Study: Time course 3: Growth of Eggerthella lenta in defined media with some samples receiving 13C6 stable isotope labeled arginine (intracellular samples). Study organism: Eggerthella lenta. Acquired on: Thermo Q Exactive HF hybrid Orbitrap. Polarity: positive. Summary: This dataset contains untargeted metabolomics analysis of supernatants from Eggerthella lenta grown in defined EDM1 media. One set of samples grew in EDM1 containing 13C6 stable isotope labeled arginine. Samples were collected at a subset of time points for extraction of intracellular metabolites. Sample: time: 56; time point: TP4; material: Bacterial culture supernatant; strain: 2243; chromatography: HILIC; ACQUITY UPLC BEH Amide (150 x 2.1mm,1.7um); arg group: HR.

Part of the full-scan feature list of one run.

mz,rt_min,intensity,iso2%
405.825,4.76,9.7e4,-
106.050,4.76,4.1e4,-
114.066,4.77,6.5e5,-
198.177,4.77,2.5e5,-
141.953,4.77,2.4e5,-
182.978,4.77,2.4e5,-
146.081,4.77,1.1e5,-
196.120,4.77,7.6e4,-
306.902,4.77,7.2e4,-
419.775,4.77,6.0e4,-
322.286,4.77,5.9e4,-
254.118,4.77,5.6e4,-
228.232,4.77,5.3e4,-
77.039,4.78,6.2e5,-
214.149,4.78,2.7e5,-
214.977,4.78,8.0e4,-
70.942,4.78,7.8e4,-
400.823,4.78,4.3e4,-
214.058,4.79,9.4e4,-
99.013,4.79,9.2e4,-
214.123,4.79,8.2e4,-
214.204,4.79,5.3e4,-
99.969,4.79,4.8e4,-
151.097,4.80,5.1e4,-
196.161,4.81,2.6e5,-
407.824,4.81,6.0e4,-
246.862,4.82,5.1e5,-
286.892,4.82,2.9e5,-
214.031,4.82,2.7e5,-
224.201,4.82,2.5e5,-
167.093,4.82,2.2e5,-
264.873,4.82,2.1e5,-
137.046,4.82,1.9e5,-
392.793,4.82,1.5e5,-
88.932,4.82,1.5e5,-
206.139,4.82,9.0e4,-
214.050,4.82,5.9e4,-
218.091,4.82,5.6e4,-
138.049,4.82,5.4e4,-
185.147,4.82,5.4e4,-
71.971,4.82,5.2e4,-
104.107,4.82,4.2e4,-
214.071,4.83,3.6e5,-
214.112,4.83,2.3e5,-
214.064,4.83,1.1e5,-
306.228,4.83,8.0e4,-
182.970,4.83,7.3e4,-
200.074,4.83,7.2e4,-
88.969,4.83,4.4e4,-
104.071,4.85,1.4e5,-
313.144,4.85,5.6e4,-
141.103,4.85,5.6e4,-
165.114,4.85,5.4e4,-
143.154,4.85,5.0e4,-
269.108,4.86,3.8e5,-
268.104,4.86,3.7e5,-
214.150,4.86,2.7e5,-
218.212,4.86,2.3e5,-
270.111,4.86,2.3e5,-
197.168,4.86,9.6e4,-
141.971,4.86,6.1e4,-
168.096,4.86,6.0e4,-
214.131,4.86,5.6e4,-
178.035,4.86,5.0e4,-
214.146,4.87,2.9e5,-
196.180,4.87,2.1e5,-
99.014,4.87,1.1e5,-
137.988,4.87,1.0e5,-
464.723,4.87,9.9e4,-
196.156,4.87,9.3e4,-
217.098,4.87,8.6e4,-
141.989,4.87,8.5e4,-
337.122,4.87,4.3e4,-
60.045,4.88,6.6e5,-
215.105,4.88,9.9e4,-
183.031,4.88,8.7e4,-
198.196,4.88,8.3e4,-
97.973,4.88,5.3e4,-
317.280,4.88,4.5e4,-
96.081,4.88,4.2e4,-
214.119,4.89,1.1e5,-
348.238,4.89,9.2e4,-
140.967,4.89,6.7e4,-
103.131,4.89,6.4e4,-
518.317,4.89,4.3e4,-
96.972,4.89,2.0e5,-
209.946,4.89,6.8e4,-
505.750,4.89,5.7e4,-
196.145,4.89,5.3e4,-
214.209,4.89,4.7e4,-
190.979,4.89,4.4e4,-
371.328,4.89,4.1e4,-
125.108,4.90,5.5e5,-
116.144,4.90,1.3e5,-
60.058,4.90,9.3e4,-
233.122,4.90,6.3e4,-
316.797,4.90,5.9e4,-
181.170,4.90,5.1e4,-
128.082,4.90,4.1e4,-
144.081,4.91,9.4e4,-
356.044,4.91,4.6e4,-
99.092,4.92,1.3e5,-
102.091,4.93,2.5e5,-
196.159,4.93,2.3e5,-
84.081,4.93,1.8e5,-
231.103,4.93,5.7e4,-
114.935,4.93,5.6e4,-
248.863,4.93,4.2e4,-
99.014,4.94,1.2e5,-
562.344,4.94,5.2e4,-
99.948,4.94,4.3e4,-
213.207,4.95,1.2e5,-
272.903,4.95,4.8e4,-
271.202,4.95,4.7e4,-
640.798,4.95,4.2e4,-
155.155,4.95,4.1e4,-
118.067,4.96,5.3e4,-
196.220,4.97,8.5e4,-
135.081,4.97,8.2e4,-
83.086,4.97,7.5e4,-
197.168,4.97,7.2e4,-
154.990,4.98,2.2e5,-
154.123,4.98,4.1e4,-
163.991,4.99,1.4e5,-
198.196,4.99,7.9e4,-
183.001,4.99,6.1e4,-
115.964,4.99,5.4e4,-
129.066,4.99,5.2e4,-
518.318,4.99,4.9e4,-
676.019,4.99,4.2e4,-
96.961,5.00,1.2e5,-
101.071,5.00,4.8e4,-
269.223,5.00,4.5e4,-
97.973,5.00,4.1e4,-
198.177,5.01,2.6e5,-
196.162,5.01,2.6e5,-
343.296,5.01,1.7e5,-
60.058,5.01,1.2e5,-
675.818,5.01,1.1e5,-
77.999,5.01,8.9e4,-
135.102,5.01,5.1e4,-
187.985,5.01,4.5e4,-
462.147,5.01,4.4e4,-
362.803,5.01,4.3e4,-
143.959,5.02,5.4e5,-
214.149,5.02,2.7e5,-
97.514,5.02,1.5e5,-
223.054,5.02,5.6e4,-
658.208,5.02,5.5e4,-
228.232,5.02,5.4e4,-
60.081,5.02,5.4e4,-
168.920,5.02,5.0e4,-
194.159,5.02,4.7e4,-
118.068,5.02,4.2e4,-
196.153,5.03,7.8e4,-
74.108,5.03,6.5e4,-
122.964,5.03,4.6e4,-
196.048,5.04,5.4e4,-
91.113,5.05,1.0e5,-
182.998,5.05,6.0e4,-
61.011,5.05,5.4e4,-
182.970,5.05,5.0e4,-
214.211,5.06,4.5e4,-
334.223,5.07,7.0e5,-
218.175,5.07,1.2e5,-
177.980,5.07,4.3e4,-
183.029,5.07,4.2e4,-
143.959,5.08,5.1e5,-
134.111,5.08,3.3e5,-
100.932,5.08,2.4e5,-
99.014,5.08,1.6e5,-
110.522,5.08,8.6e4,-
84.045,5.08,5.9e4,-
113.164,5.08,5.1e4,-
140.967,5.08,4.5e4,-
181.134,5.08,4.4e4,-
214.032,5.09,3.3e5,-
89.507,5.09,2.7e5,-
196.181,5.09,2.1e5,-
146.027,5.09,1.5e5,-
130.098,5.09,1.2e5,-
119.086,5.09,8.5e4,-
196.120,5.09,8.4e4,-
184.540,5.09,7.6e4,-
141.928,5.09,7.5e4,-
702.434,5.09,7.0e4,-
182.941,5.09,6.2e4,-
74.095,5.10,3.0e5,-
148.098,5.10,9.7e4,-
105.104,5.10,7.4e4,-
109.023,5.10,6.7e4,-
617.551,5.10,5.3e4,-
141.971,5.10,4.7e4,-
181.170,5.10,4.6e4,-
214.205,5.10,4.5e4,-
87.004,5.11,9.4e4,-
127.098,5.11,8.7e4,-
141.990,5.11,8.1e4,-
196.187,5.11,7.1e4,-
584.357,5.11,6.9e4,-
217.098,5.11,6.7e4,-
214.040,5.11,6.4e4,-
183.032,5.11,6.4e4,-
164.128,5.11,5.8e4,-
115.964,5.11,4.8e4,-
628.383,5.11,4.7e4,-
142.004,5.12,1.9e5,-
175.119,5.12,1.6e5,-
214.116,5.12,1.5e5,-
73.076,5.13,3.6e5,-
197.168,5.13,1.1e5,-
196.121,5.13,7.8e4,-
74.085,5.13,7.5e4,-
209.946,5.13,6.3e4,-
235.145,5.13,5.2e4,-
209.092,5.13,5.0e4,-
606.370,5.13,4.9e4,-
343.212,5.13,4.7e4,-
144.957,5.13,4.7e4,-
126.111,5.13,4.2e4,-
313.929,5.14,4.9e4,-
115.095,5.14,4.1e4,-
214.126,5.15,1.1e5,-
672.410,5.15,6.3e4,-
300.898,5.15,4.1e4,-
273.106,5.16,9.2e4,-
195.994,5.16,4.6e4,-
214.978,5.17,1.2e5,-
143.959,5.18,3.9e5,-
74.108,5.18,8.8e4,-
93.074,5.18,8.7e4,-
196.220,5.18,8.2e4,-
133.927,5.18,6.1e4,-
137.046,5.18,4.5e4,-
505.750,5.18,4.5e4,-
151.087,5.18,4.4e4,-
198.196,5.19,7.5e4,-
141.990,5.19,6.4e4,-
254.223,5.19,5.7e4,-
140.967,5.19,5.1e4,-
77.039,5.20,6.9e5,-
214.029,5.20,2.2e5,-
218.091,5.20,5.0e4,-
214.112,5.21,2.2e5,-
213.207,5.21,1.1e5,-
214.060,5.21,1.1e5,-
233.122,5.21,5.7e4,-
213.975,5.21,5.4e4,-
184.134,5.21,4.9e4,-
74.094,5.22,1.6e5,-
214.050,5.22,6.6e4,-
214.133,5.22,4.8e4,-
124.076,5.23,4.7e4,-
213.197,5.23,5.4e4,-
223.054,5.24,5.5e4,-
112.076,5.25,4.9e4,-
240.207,5.25,4.2e4,-
73.065,5.28,3.2e5,-
320.207,5.28,2.6e5,-
276.127,5.28,5.3e4,-
112.967,5.28,4.6e4,-
437.797,5.28,4.6e4,-
140.967,5.28,4.4e4,-
214.972,5.29,1.7e5,-
98.014,5.29,8.6e4,-
215.104,5.29,8.4e4,-
233.122,5.29,5.3e4,-
198.177,5.30,2.9e5,-
196.156,5.30,1.0e5,-
196.223,5.30,4.8e4,-
300.898,5.30,4.1e4,-
101.096,5.31,7.1e4,-
241.228,5.31,5.5e4,-
276.897,5.31,5.1e4,-
145.980,5.31,4.2e4,-
110.020,5.32,6.8e5,-
355.877,5.32,6.6e4,-
78.042,5.32,5.1e4,-
97.076,5.33,8.3e4,-
198.196,5.33,7.9e4,-
198.160,5.33,6.5e4,-
154.967,5.33,4.8e4,-
196.189,5.34,4.4e4,-
214.029,5.35,2.1e5,-
94.065,5.35,4.1e4,-
90.055,5.36,4.5e5,-
214.112,5.36,2.1e5,-
214.119,5.36,1.1e5,-
145.134,5.36,5.0e4,-
562.343,5.36,4.9e4,-
213.975,5.36,4.5e4,-
115.087,5.37,4.9e5,-
73.076,5.37,3.6e5,-
302.197,5.37,1.9e5,-
314.850,5.37,9.0e4,-
196.184,5.37,8.7e4,-
217.098,5.37,6.9e4,-
209.092,5.37,5.7e4,-
182.998,5.37,4.3e4,-
343.212,5.37,4.3e4,-
300.202,5.37,4.2e4,-
214.150,5.38,2.3e5,-
196.153,5.38,7.6e4,-
233.122,5.38,5.4e4,-
237.232,5.38,5.0e4,-
258.170,5.40,4.7e5,-
214.123,5.40,1.4e5,-
99.014,5.40,9.4e4,-
219.048,5.40,5.8e4,-
606.370,5.40,4.9e4,-
197.168,5.41,9.1e4,-
650.397,5.41,4.3e4,-
404.817,5.41,4.2e4,-
293.191,5.42,1.5e5,-
105.954,5.42,1.5e5,-
392.247,5.42,6.5e4,-
190.123,5.42,5.3e4,-
585.376,5.42,4.7e4,-
98.984,5.42,4.4e4,-
214.145,5.43,2.5e5,-
213.212,5.44,1.4e5,-
127.073,5.44,1.1e5,-
287.233,5.44,5.2e4,-
110.020,5.45,5.4e5,-
215.105,5.45,1.1e5,-
198.196,5.45,7.5e4,-
226.090,5.45,6.5e4,-
371.316,5.45,5.7e4,-
182.976,5.46,1.1e5,-
214.130,5.46,6.1e4,-
196.218,5.46,5.1e4,-
214.210,5.46,4.7e4,-
196.156,5.46,8.6e4,-
159.027,5.46,5.4e4,-
99.055,5.46,5.2e4,-
300.127,5.46,5.1e4,-
134.081,5.47,1.6e5,-
158.024,5.48,1.2e5,-
158.019,5.48,5.2e4,-
540.331,5.48,4.2e4,-
76.076,5.49,2.3e5,-
99.014,5.49,1.1e5,-
214.977,5.49,8.9e4,-
213.208,5.49,8.5e4,-
628.383,5.51,4.5e4,-
198.177,5.52,2.8e5,-
74.094,5.52,1.8e5,-
214.136,5.52,4.9e4,-
121.065,5.52,3.0e5,-
271.178,5.52,5.8e4,-
306.191,5.53,1.6e5,-
214.064,5.53,1.4e5,-
214.119,5.53,1.3e5,-
293.191,5.53,1.2e5,-
214.057,5.53,1.1e5,-
131.118,5.54,3.4e5,-
70.065,5.54,2.9e5,-
120.066,5.54,2.1e5,-
89.507,5.54,1.5e5,-
216.081,5.54,1.0e5,-
130.050,5.54,8.5e4,-
213.868,5.54,4.7e4,-
214.071,5.55,3.0e5,-
197.168,5.55,9.0e4,-
182.976,5.55,8.0e4,-
74.108,5.55,7.4e4,-
148.043,5.56,2.0e5,-
60.045,5.57,6.0e5,-
214.029,5.57,2.2e5,-
145.105,5.57,4.2e4,-
90.091,5.58,4.8e5,-
198.195,5.59,6.8e4,-
118.068,5.59,6.1e4,-
213.967,5.59,4.2e4,-
89.507,5.60,1.3e5,-
434.781,5.60,1.2e5,-
210.125,5.60,1.1e5,-
196.121,5.60,6.8e4,-
76.078,5.60,6.2e4,-
133.927,5.60,4.5e4,-
98.512,5.61,7.0e5,-
214.050,5.61,5.3e4,-
60.064,5.62,3.2e5,-
271.178,5.62,4.6e4,-
214.133,5.62,4.5e4,-
98.014,5.62,4.4e4,-
163.098,5.63,1.7e5,-
158.024,5.63,9.6e4,-
214.060,5.63,9.6e4,-
214.140,5.63,6.4e4,-
99.014,5.63,5.1e4,-
214.116,5.64,1.2e5,-
366.798,5.64,4.2e4,-
118.069,5.64,4.1e4,-
199.181,5.65,7.1e5,-
60.064,5.65,4.1e5,-
140.962,5.65,4.1e5,-
73.076,5.65,3.6e5,-
60.058,5.65,1.4e5,-
145.170,5.65,1.1e5,-
